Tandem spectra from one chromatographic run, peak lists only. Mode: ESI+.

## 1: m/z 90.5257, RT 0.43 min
50-100%:
72.937
10-50%:
72.081; 73.047
0-10%:
56.965; 62.990; 71.929; 79.021; 81.000

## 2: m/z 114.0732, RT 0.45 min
50-100%:
72.937; 90.948
10-50%:
91.057; 108.958
0-10%:
72.081; 73.047

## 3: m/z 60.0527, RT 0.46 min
50-100%:
60.053
0-10%:
50.905

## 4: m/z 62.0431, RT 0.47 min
50-100%:
62.043
0-10%:
58.670; 59.521

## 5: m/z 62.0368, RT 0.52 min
50-100%:
62.037
0-10%:
52.142; 58.341; 59.521

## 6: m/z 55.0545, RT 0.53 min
50-100%:
55.054
10-50%:
53.002; 53.039
0-10%:
51.023

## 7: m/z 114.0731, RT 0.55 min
50-100%:
72.937; 90.948
10-50%:
91.057; 108.958

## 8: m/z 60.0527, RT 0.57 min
50-100%:
60.053
0-10%:
54.006

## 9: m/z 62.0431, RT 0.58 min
50-100%:
62.043
0-10%:
59.521

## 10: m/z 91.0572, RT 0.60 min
50-100%:
72.937; 91.058
10-50%:
73.047
0-10%:
62.990; 65.039; 79.021

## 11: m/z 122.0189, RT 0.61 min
50-100%:
122.019
10-50%:
62.929; 97.008; 105.033
0-10%:
54.993; 79.054; 99.003; 113.937; 116.967; 120.024

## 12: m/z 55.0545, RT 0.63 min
50-100%:
55.054
10-50%:
53.002; 53.039
0-10%:
51.023

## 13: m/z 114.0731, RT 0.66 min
50-100%:
72.937; 90.948
10-50%:
91.057; 108.958

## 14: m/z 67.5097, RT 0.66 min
50-100%:
56.965
10-50%:
65.039; 67.510
0-10%:
53.024; 55.123; 55.897; 58.703; 58.799; 59.006

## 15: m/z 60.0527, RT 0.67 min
50-100%:
60.053
0-10%:
54.006

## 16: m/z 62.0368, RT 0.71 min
50-100%:
62.037
10-50%:
59.521
0-10%:
57.663

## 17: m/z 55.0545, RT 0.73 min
50-100%:
55.054
10-50%:
53.003; 53.039
0-10%:
51.023; 53.014

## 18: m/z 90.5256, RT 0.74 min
50-100%:
72.937
10-50%:
72.081; 73.047
0-10%:
71.929; 79.021

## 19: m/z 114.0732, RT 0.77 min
50-100%:
72.937; 90.948
10-50%:
91.057; 108.958
0-10%:
72.081; 73.047

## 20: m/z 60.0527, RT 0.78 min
50-100%:
60.045; 60.053; 60.081
0-10%:
59.930

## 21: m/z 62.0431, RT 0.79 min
50-100%:
62.043
0-10%:
51.081; 56.419; 59.521

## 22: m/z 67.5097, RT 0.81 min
50-100%:
56.965
10-50%:
67.510
0-10%:
51.755; 56.600; 57.021; 59.922; 60.116; 65.039

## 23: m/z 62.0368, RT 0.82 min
50-100%:
62.037
0-10%:
50.516; 54.516; 55.770; 59.521

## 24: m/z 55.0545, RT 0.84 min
50-100%:
55.055
10-50%:
53.003; 53.039
0-10%:
51.023

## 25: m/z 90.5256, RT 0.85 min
50-100%:
72.937
10-50%:
72.081; 73.047
0-10%:
65.039; 71.929; 79.021

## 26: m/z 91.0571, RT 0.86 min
50-100%:
72.937; 91.058
10-50%:
73.047
0-10%:
55.935; 61.011; 79.021; 81.000

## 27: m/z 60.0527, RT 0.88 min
50-100%:
60.045; 60.053; 60.081
0-10%:
59.930; 59.961

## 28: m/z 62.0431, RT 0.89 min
50-100%:
62.043
0-10%:
57.547; 59.063; 59.521

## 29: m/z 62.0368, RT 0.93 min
50-100%:
62.037
0-10%:
57.991; 59.521

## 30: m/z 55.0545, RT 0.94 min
50-100%:
55.055
10-50%:
53.003; 53.039
0-10%:
51.023

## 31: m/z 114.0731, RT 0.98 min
50-100%:
72.937; 90.948
10-50%:
91.057; 108.958

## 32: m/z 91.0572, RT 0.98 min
50-100%:
72.937; 91.058
10-50%:
73.047; 91.053
0-10%:
61.011; 79.021; 81.000

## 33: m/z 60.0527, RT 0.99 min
50-100%:
60.053
0-10%:
54.006

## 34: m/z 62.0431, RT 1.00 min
50-100%:
62.043
0-10%:
52.584; 54.445; 57.046; 59.521

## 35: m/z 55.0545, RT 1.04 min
50-100%:
55.054
10-50%:
53.003; 53.039
0-10%:
51.023

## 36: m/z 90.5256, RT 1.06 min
50-100%:
72.937
10-50%:
72.081; 73.047
0-10%:
65.039; 71.929; 79.021; 81.000

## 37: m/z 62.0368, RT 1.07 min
50-100%:
62.037
10-50%:
59.521

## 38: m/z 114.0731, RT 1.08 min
50-100%:
72.937; 90.948
10-50%:
91.057; 108.958

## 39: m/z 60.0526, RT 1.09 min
50-100%:
60.053
0-10%:
57.069

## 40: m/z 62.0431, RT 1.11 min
50-100%:
62.043
0-10%:
56.482; 56.744; 59.521

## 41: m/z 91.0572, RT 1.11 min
50-100%:
72.937; 91.057
10-50%:
73.047
0-10%:
62.990; 65.039; 79.021

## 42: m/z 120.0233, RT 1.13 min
50-100%:
97.007; 120.023
10-50%:
78.997
0-10%:
60.987; 78.931; 102.013

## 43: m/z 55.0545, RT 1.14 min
50-100%:
55.054
10-50%:
53.002; 53.039
0-10%:
51.023

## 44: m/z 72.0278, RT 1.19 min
50-100%:
55.054
10-50%:
57.058; 60.022; 60.520; 69.027; 69.525; 72.028
0-10%:
56.050; 59.521; 59.999; 60.958; 60.996

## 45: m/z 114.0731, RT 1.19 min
50-100%:
72.937; 90.948
10-50%:
91.057; 108.958

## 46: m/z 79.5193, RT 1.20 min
50-100%:
56.965
10-50%:
67.510; 76.515
0-10%:
53.003; 58.505; 59.521; 71.029

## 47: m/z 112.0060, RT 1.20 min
50-100%:
107.001
10-50%:
70.942; 70.980; 88.952; 88.990; 102.022
0-10%:
84.011; 106.963

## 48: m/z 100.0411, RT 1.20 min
50-100%:
58.998; 77.008; 82.014
10-50%:
95.019
0-10%:
56.965; 58.953; 58.961

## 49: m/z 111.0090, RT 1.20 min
50-100%:
106.004
10-50%:
56.965; 69.983; 87.993; 101.025; 105.003
0-10%:
83.014; 86.993; 100.024

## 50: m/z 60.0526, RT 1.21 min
50-100%:
60.053
0-10%:
54.006

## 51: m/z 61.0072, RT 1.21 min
50-100%:
56.965

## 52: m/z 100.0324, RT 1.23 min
50-100%:
58.998; 77.008; 82.014
10-50%:
95.019
0-10%:
56.965; 58.961

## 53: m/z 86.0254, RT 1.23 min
50-100%:
56.965
10-50%:
71.952
0-10%:
56.050; 67.935; 77.013

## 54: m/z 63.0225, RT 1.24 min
50-100%:
60.022; 60.520
10-50%:
59.999; 60.958; 60.996
0-10%:
50.459; 58.998; 59.521

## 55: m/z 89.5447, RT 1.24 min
50-100%:
60.958
10-50%:
68.952; 71.929; 71.952; 72.081; 75.945
0-10%:
56.965; 70.980; 71.029; 72.937

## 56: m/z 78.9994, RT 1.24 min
50-100%:
56.965
10-50%:
67.510; 76.515
0-10%:
58.505

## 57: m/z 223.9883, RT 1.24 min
50-100%:
218.983
10-50%:
139.982; 156.997; 190.988; 199.044
0-10%:
116.966; 159.013; 182.029; 197.028; 200.973; 201.060

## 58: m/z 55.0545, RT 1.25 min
50-100%:
55.054
10-50%:
53.002; 53.039
0-10%:
51.023

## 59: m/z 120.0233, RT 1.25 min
50-100%:
97.007; 102.022; 120.023
10-50%:
78.997
0-10%:
60.987; 60.995; 79.006; 84.011; 100.024

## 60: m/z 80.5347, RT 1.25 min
50-100%:
60.958; 71.029
10-50%:
53.003; 53.039; 56.965; 58.961; 58.998; 60.022; 72.028
0-10%:
59.961; 60.995; 62.024; 69.027; 77.008

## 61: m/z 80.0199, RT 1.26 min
50-100%:
56.965; 71.029
10-50%:
53.003; 58.961; 58.998; 77.013
0-10%:
60.022; 61.040; 68.012; 77.008; 77.017

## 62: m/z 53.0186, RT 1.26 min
50-100%:
51.023
10-50%:
50.015

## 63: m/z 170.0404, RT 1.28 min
50-100%:
105.003; 107.960; 128.019
10-50%:
86.993; 119.030; 123.014; 129.020; 137.040; 146.030; 147.024; 147.049; 165.035
0-10%:
146.961; 151.950

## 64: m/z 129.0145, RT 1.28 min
50-100%:
101.025; 106.004
10-50%:
69.983; 83.014; 86.993; 87.993; 100.024; 105.003; 111.009; 119.036; 124.014
0-10%:
55.935; 68.982; 123.014

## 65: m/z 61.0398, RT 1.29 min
50-100%:
61.040
0-10%:
52.930; 56.965

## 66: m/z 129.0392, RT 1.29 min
50-100%:
87.993; 101.025; 106.004
10-50%:
69.983; 83.014; 86.993; 105.003; 111.009; 119.036; 124.015
0-10%:
55.935; 68.982; 100.024; 118.035

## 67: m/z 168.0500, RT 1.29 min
50-100%:
105.963
10-50%:
145.035; 149.952
0-10%:
84.960; 116.966; 123.973; 163.044

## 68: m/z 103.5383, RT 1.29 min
50-100%:
84.960
10-50%:
56.965
0-10%:
71.952; 85.963

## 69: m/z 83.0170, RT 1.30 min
50-100%:
71.029; 80.034
10-50%:
72.028
0-10%:
55.055; 58.998; 59.999; 60.022; 69.027; 77.008; 81.033; 83.015

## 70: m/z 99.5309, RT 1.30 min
50-100%:
58.998; 82.014
10-50%:
77.008
0-10%:
56.965; 57.935; 95.019

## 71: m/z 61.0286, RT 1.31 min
50-100%:
56.965

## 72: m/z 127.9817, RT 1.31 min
50-100%:
86.993; 100.024; 105.003
10-50%:
68.982; 82.014; 110.008; 118.035; 123.014

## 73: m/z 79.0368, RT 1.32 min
50-100%:
56.965
10-50%:
67.510; 76.515
0-10%:
58.505

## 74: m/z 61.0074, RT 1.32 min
50-100%:
56.965

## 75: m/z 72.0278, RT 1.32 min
50-100%:
60.022; 60.520; 69.525; 72.028
10-50%:
55.055; 57.058; 59.521; 59.999; 60.958; 60.996; 68.527; 69.027
0-10%:
51.515; 58.998

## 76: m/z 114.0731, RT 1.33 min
50-100%:
72.937; 90.948
10-50%:
91.057; 108.958
0-10%:
72.081; 73.047

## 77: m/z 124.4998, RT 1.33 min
50-100%:
88.952; 97.008; 102.022; 106.004; 107.001
10-50%:
87.993; 88.990; 101.025; 106.963; 119.036; 120.032
0-10%:
70.980; 100.024; 105.003

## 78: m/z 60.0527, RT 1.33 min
50-100%:
60.053
0-10%:
50.447; 51.304; 51.945; 56.965

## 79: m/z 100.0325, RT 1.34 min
50-100%:
58.998; 77.008; 82.014
10-50%:
95.019

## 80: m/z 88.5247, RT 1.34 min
50-100%:
56.965; 60.958
10-50%:
75.945
0-10%:
70.065; 70.980; 77.013; 79.018; 86.018

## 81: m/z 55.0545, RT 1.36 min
50-100%:
55.054
10-50%:
53.003; 53.039
0-10%:
51.023

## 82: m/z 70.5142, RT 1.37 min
50-100%:
56.965; 59.521
10-50%:
58.998; 67.510; 68.526
0-10%:
50.516; 58.505

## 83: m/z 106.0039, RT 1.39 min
50-100%:
106.004
10-50%:
69.983; 87.993
0-10%:
87.956

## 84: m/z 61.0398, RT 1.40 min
50-100%:
61.040
0-10%:
56.965

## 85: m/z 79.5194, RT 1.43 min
50-100%:
56.965
10-50%:
67.510; 71.029; 76.515
0-10%:
58.505; 59.521; 68.527

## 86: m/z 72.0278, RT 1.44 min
50-100%:
55.055; 60.520; 69.525
10-50%:
57.058; 60.022; 60.996; 63.633; 69.028; 72.028

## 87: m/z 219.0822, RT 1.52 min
50-100%:
219.082
10-50%:
82.945; 90.977; 159.050; 177.061
0-10%:
62.982; 80.948; 86.993; 202.056

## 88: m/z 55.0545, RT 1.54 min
50-100%:
55.055
10-50%:
53.003; 53.039
0-10%:
51.023

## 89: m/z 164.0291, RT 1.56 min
50-100%:
120.003; 164.029
10-50%:
62.982
0-10%:
85.028; 86.032; 118.005

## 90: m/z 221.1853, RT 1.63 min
50-100%:
104.107; 203.052

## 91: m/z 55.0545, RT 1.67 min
50-100%:
55.054
10-50%:
53.002; 53.039
0-10%:
51.023

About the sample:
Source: Homo sapiens
Sample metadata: material: plasma; method: LC-MS/MS positive, data-dependent MS2 setting IE2
Data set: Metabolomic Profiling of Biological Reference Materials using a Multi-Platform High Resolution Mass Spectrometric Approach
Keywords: Metabolomics, Biofluid
